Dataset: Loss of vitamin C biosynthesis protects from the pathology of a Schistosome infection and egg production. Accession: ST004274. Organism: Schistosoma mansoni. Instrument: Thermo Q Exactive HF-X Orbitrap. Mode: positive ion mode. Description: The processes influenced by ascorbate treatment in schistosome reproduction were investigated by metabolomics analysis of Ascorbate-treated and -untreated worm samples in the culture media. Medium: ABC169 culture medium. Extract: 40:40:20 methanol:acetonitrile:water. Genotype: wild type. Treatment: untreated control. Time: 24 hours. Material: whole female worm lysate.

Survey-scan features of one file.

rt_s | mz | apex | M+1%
253 | 111.055 | 2.6e5 | -
253 | 100.075 | 1.6e5 | -
255 | 241.154 | 1.8e5 | -
256 | 118.079 | 2.1e6 | -
256 | 515.167 | 4.0e5 | -
256 | 76.039 | 1.7e5 | -
257 | 136.048 | 3.9e5 | -
257 | 84.044 | 2.6e5 | -
257 | 491.303 | 2.5e5 | -
257 | 300.470 | 2.4e5 | -
258 | 232.154 | 2.2e5 | -
259 | 118.094 | 2.4e6 | -
259 | 221.084 | 1.5e5 | -
260 | 231.144 | 1.4e6 | -
261 | 728.406 | 3.4e5 | 91
261 | 119.065 | 3.1e5 | -
263 | 689.400 | 2.7e5 | -
263 | 172.152 | 1.9e5 | -
263 | 463.144 | 1.8e5 | -
264 | 209.103 | 2.7e5 | -
264 | 215.102 | 1.8e5 | -
264 | 77.876 | 1.1e5 | -
265 | 115.086 | 5.4e5 | -
265 | 223.063 | 2.9e5 | -
265 | 760.583 | 2.0e5 | -
265 | 77.865 | 1.6e5 | -
266 | 313.142 | 2.6e5 | -
266 | 214.090 | 1.8e5 | -
266 | 257.154 | 1.5e5 | -
267 | 118.135 | 2.8e5 | -
268 | 95.060 | 5.5e5 | -
268 | 86.060 | 2.8e5 | -
268 | 76.039 | 1.8e5 | -
269 | 162.076 | 3.0e5 | -
269 | 83.061 | 2.8e5 | -
269 | 117.734 | 2.5e5 | -
269 | 86.097 | 2.3e5 | -
269 | 159.027 | 2.0e5 | -
272 | 124.039 | 8.0e5 | -
273 | 240.109 | 3.5e5 | -
273 | 355.069 | 3.0e5 | -
273 | 177.142 | 2.2e5 | -
274 | 215.138 | 3.3e5 | -
274 | 77.820 | 2.0e5 | -
274 | 148.961 | 1.9e5 | -
274 | 230.139 | 1.6e5 | -
275 | 80.049 | 1.6e5 | -
276 | 75.100 | 2.2e5 | -
277 | 287.206 | 4.5e5 | -
277 | 105.042 | 2.8e5 | -
277 | 187.126 | 1.5e5 | -
279 | 126.055 | 2.6e5 | -
280 | 137.045 | 1.7e6 | -
280 | 117.749 | 5.5e5 | -
280 | 132.987 | 4.5e5 | -
281 | 170.128 | 6.6e5 | -
281 | 114.091 | 6.3e5 | -
281 | 149.023 | 3.7e5 | -
281 | 146.081 | 2.9e5 | -
281 | 83.061 | 1.8e5 | -
281 | 77.865 | 1.5e5 | -
281 | 77.843 | 1.3e5 | -
282 | 219.133 | 8.0e5 | -
282 | 144.982 | 2.2e5 | -
282 | 77.877 | 1.8e5 | -
283 | 374.225 | 1.4e5 | -
283 | 237.169 | 1.4e5 | -
284 | 94.045 | 2.8e5 | -
284 | 77.820 | 1.7e5 | -
285 | 141.072 | 5.5e5 | -
288 | 260.160 | 5.4e5 | -
288 | 199.001 | 4.4e5 | -
288 | 208.990 | 3.6e5 | -
288 | 218.138 | 2.9e5 | -
288 | 229.154 | 2.4e5 | -
289 | 118.425 | 1.3e6 | -
289 | 117.749 | 1.3e6 | -
289 | 241.154 | 6.8e5 | -
289 | 275.118 | 4.7e5 | -
289 | 118.440 | 3.4e5 | -
289 | 446.119 | 3.3e5 | -
290 | 118.076 | 1.9e6 | -
290 | 104.992 | 4.0e5 | -
291 | 491.304 | 3.5e5 | -
291 | 258.144 | 2.3e5 | -
291 | 112.051 | 1.8e5 | -
292 | 118.093 | 2.2e6 | -
292 | 140.065 | 6.9e5 | -
292 | 140.037 | 4.2e5 | -
292 | 305.123 | 3.8e5 | -
292 | 128.070 | 3.7e5 | -
293 | 118.078 | 2.2e6 | -
294 | 189.123 | 1.0e6 | -
298 | 207.112 | 4.4e5 | -
298 | 149.023 | 4.1e5 | -
298 | 210.049 | 3.4e5 | -
299 | 371.100 | 6.2e5 | -
299 | 107.966 | 4.1e5 | -
299 | 149.059 | 3.7e5 | -
300 | 91.054 | 9.4e5 | -
